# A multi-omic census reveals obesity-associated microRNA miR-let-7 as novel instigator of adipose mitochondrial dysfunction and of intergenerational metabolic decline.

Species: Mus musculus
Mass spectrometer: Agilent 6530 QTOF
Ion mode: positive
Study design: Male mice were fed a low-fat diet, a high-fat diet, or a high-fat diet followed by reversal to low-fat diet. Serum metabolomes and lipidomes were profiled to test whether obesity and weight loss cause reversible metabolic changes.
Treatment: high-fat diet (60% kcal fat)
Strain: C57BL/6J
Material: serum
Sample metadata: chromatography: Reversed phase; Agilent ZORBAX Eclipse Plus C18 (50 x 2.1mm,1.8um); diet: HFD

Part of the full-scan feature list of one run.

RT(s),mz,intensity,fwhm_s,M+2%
143,216.046,1.2e3,4,-
144,203.053,1.9e3,8,-
144,175.018,1.1e3,2,-
144,233.056,9.6e2,3,-
144,189.007,7.4e2,2,-
144,144.062,1.3e3,2,-
144,186.074,1.3e3,4,-
144,224.128,1.2e3,23,-
144,199.998,9.6e2,4,-
144,130.525,7.5e2,7,-
144,959.961,1.2e3,22,-
144,262.165,1.0e3,3,-
144,159.968,9.0e2,16,-
145,133.104,1.0e3,8,-
145,694.141,7.0e2,13,-
145,419.313,8.3e2,5,-
145,142.960,1.1e3,3,-
145,207.984,1.0e3,10,-
145,195.996,1.0e3,2,-
145,173.076,8.4e2,6,-
145,185.041,8.2e2,3,-
145,60.046,7.0e2,17,-
146,190.104,9.1e2,2,-
146,174.956,9.0e2,3,-
146,133.927,7.9e2,8,-
146,72.082,7.0e2,7,-
146,160.076,1.6e3,3,-
147,152.026,1.1e3,10,-
147,146.073,9.9e2,6,-
147,149.986,7.6e2,3,-
147,145.048,2.1e3,43,-
147,130.528,6.8e2,2,-
148,194.118,1.2e3,18,-
148,61.038,8.7e2,7,-
148,130.966,1.0e3,18,-
148,230.098,8.0e2,4,-
148,140.963,7.6e2,5,-
148,139.966,1.1e3,25,-
148,98.079,9.5e2,3,-
148,181.989,7.6e2,12,-
149,259.128,2.3e3,3,-
149,156.045,1.6e3,5,-
149,151.035,8.7e2,13,-
149,149.989,7.7e2,4,-
149,263.080,9.3e2,2,-
150,315.997,2.9e3,2,-
150,174.954,1.0e3,6,-
150,152.028,9.7e2,3,-
150,131.070,8.2e2,2,-
151,223.990,1.1e3,18,-
151,469.105,1.0e3,4,-
151,138.965,7.1e2,19,-
151,127.041,1.0e3,4,-
151,183.988,9.0e2,12,-
151,218.140,8.7e2,2,-
151,389.132,1.4e3,2,-
151,90.008,8.4e2,12,-
151,257.968,7.3e2,7,-
152,144.065,3.8e3,4,-
152,209.039,1.8e3,2,-
152,130.044,9.8e2,6,-
152,183.101,8.3e2,3,-
152,119.071,3.5e3,2,-
152,103.039,3.1e3,3,-
152,147.069,2.6e3,3,-
152,142.055,8.0e2,5,-
153,218.996,1.4e3,3,-
153,263.076,1.4e3,12,-
153,159.967,6.7e2,5,-
153,45.034,1.3e3,3,-
153,249.028,1.2e3,3,-
153,87.044,1.1e3,5,-
153,190.055,6.6e2,3,-
153,133.089,1.8e3,3,-
153,72.938,6.9e2,13,-
153,280.992,6.7e2,5,-
154,235.049,2.6e3,3,-
154,196.153,8.1e2,3,-
154,95.027,1.3e3,3,-
154,103.009,7.9e2,3,-
154,59.061,7.2e2,6,-
155,68.993,8.0e2,11,-
155,186.078,1.1e3,3,-
155,149.988,7.9e2,7,-
155,144.059,1.4e3,6,-
156,151.036,1.0e3,5,-
156,169.049,8.8e2,3,-
156,61.037,6.8e2,5,-
156,180.991,1.0e3,7,-
156,249.144,1.5e3,4,-
156,116.071,1.1e3,10,-
156,195.997,8.8e2,3,-
156,293.072,6.9e2,4,-
157,140.961,9.2e2,7,-
157,224.128,8.9e2,7,-
157,162.114,6.8e2,4,-
158,197.998,9.6e2,6,-
158,136.052,1.8e3,5,-
158,154.968,1.5e3,12,-
158,156.045,1.5e3,6,-
158,203.052,1.3e3,8,-
158,122.964,1.5e3,20,-
158,123.056,7.3e2,15,-
159,140.068,3.5e3,5,-
159,174.956,1.1e3,8,-
159,223.991,1.3e3,4,-
159,142.056,7.3e2,4,-
159,183.988,1.2e3,21,-
159,159.964,8.3e2,3,-
159,162.110,6.8e2,4,-
160,90.507,1.4e3,9,-
161,144.050,7.5e2,3,-
161,130.045,1.0e3,4,-
161,184.984,9.0e2,7,-
161,184.989,8.2e2,3,-
162,61.065,1.9e3,5,-
162,43.055,4.0e3,5,-
162,84.081,3.8e3,5,-
162,42.035,3.1e3,4,-
162,959.967,8.2e2,6,-
163,159.066,1.2e3,5,-
163,130.964,1.0e3,2,-
163,113.965,8.5e2,4,-
163,199.083,8.0e2,5,-
163,133.100,7.8e2,4,-
163,154.997,7.5e2,4,-
163,327.191,1.6e3,5,-
163,221.092,1.6e3,4,-
163,193.096,1.1e3,4,-
163,102.090,1.1e3,5,-
163,60.047,1.0e3,11,-
163,117.056,8.6e2,9,-
163,239.022,8.4e2,5,-
163,175.084,8.0e2,4,-
163,116.066,7.2e2,2,-
163,102.123,7.0e2,4,-
163,195.994,1.3e3,19,-
163,263.080,1.2e3,1,-
163,142.059,1.1e3,4,-
163,161.182,1.1e3,2,-
164,115.057,1.5e3,3,-
164,178.214,9.5e2,3,-
164,148.075,9.3e2,4,-
164,140.961,8.6e2,4,-
164,149.985,7.9e2,4,-
164,417.117,3.5e3,8,-
164,290.161,3.2e3,6,-
164,115.061,1.1e3,3,-
164,103.043,9.5e2,4,-
164,223.992,8.7e2,4,-
165,98.984,1.7e3,78,-
165,239.026,7.5e2,5,-
165,340.158,8.7e2,3,-
165,143.959,7.8e2,20,-
165,119.089,6.6e2,10,-
166,180.989,1.1e3,3,-
166,234.950,6.7e2,4,-
166,416.121,2.1e3,8,-
166,131.999,7.1e2,3,-
167,223.988,1.3e3,7,-
167,136.057,9.8e2,8,-
167,142.056,8.1e2,2,-
167,147.075,7.8e2,11,-
167,340.161,6.7e2,8,-
167,230.098,1.0e3,3,-
167,419.314,9.2e2,19,-
167,224.125,6.9e2,6,-
168,186.075,9.2e2,5,-
168,180.992,1.1e3,8,-
168,138.967,7.3e2,9,-
168,102.092,8.9e2,5,-
169,156.043,9.3e2,3,-
170,148.096,9.5e2,4,-
170,151.035,1.1e3,16,-
170,146.072,9.5e2,6,-
170,128.069,6.7e2,5,-
170,127.037,9.8e2,3,-
170,197.998,9.1e2,9,-
170,174.954,9.0e2,5,-
171,263.076,1.4e3,20,-
171,184.987,9.8e2,7,-
171,223.990,1.5e3,10,-
171,159.003,1.3e3,4,-
171,159.966,9.1e2,3,-
171,91.506,7.6e2,12,-
172,144.049,7.3e2,2,-
172,154.969,1.5e3,5,-
172,207.984,1.1e3,2,-
172,186.077,9.0e2,4,-
172,199.991,9.0e2,5,-
173,122.963,1.5e3,7,-
173,193.930,6.9e2,7,-
174,223.107,9.8e2,4,-
174,178.120,1.4e3,9,-
174,224.126,1.2e3,3,-
174,103.039,9.4e2,10,-
174,441.293,7.6e2,5,-
174,257.966,7.5e2,4,-
174,103.037,1.0e3,7,-
174,203.011,9.6e2,4,-
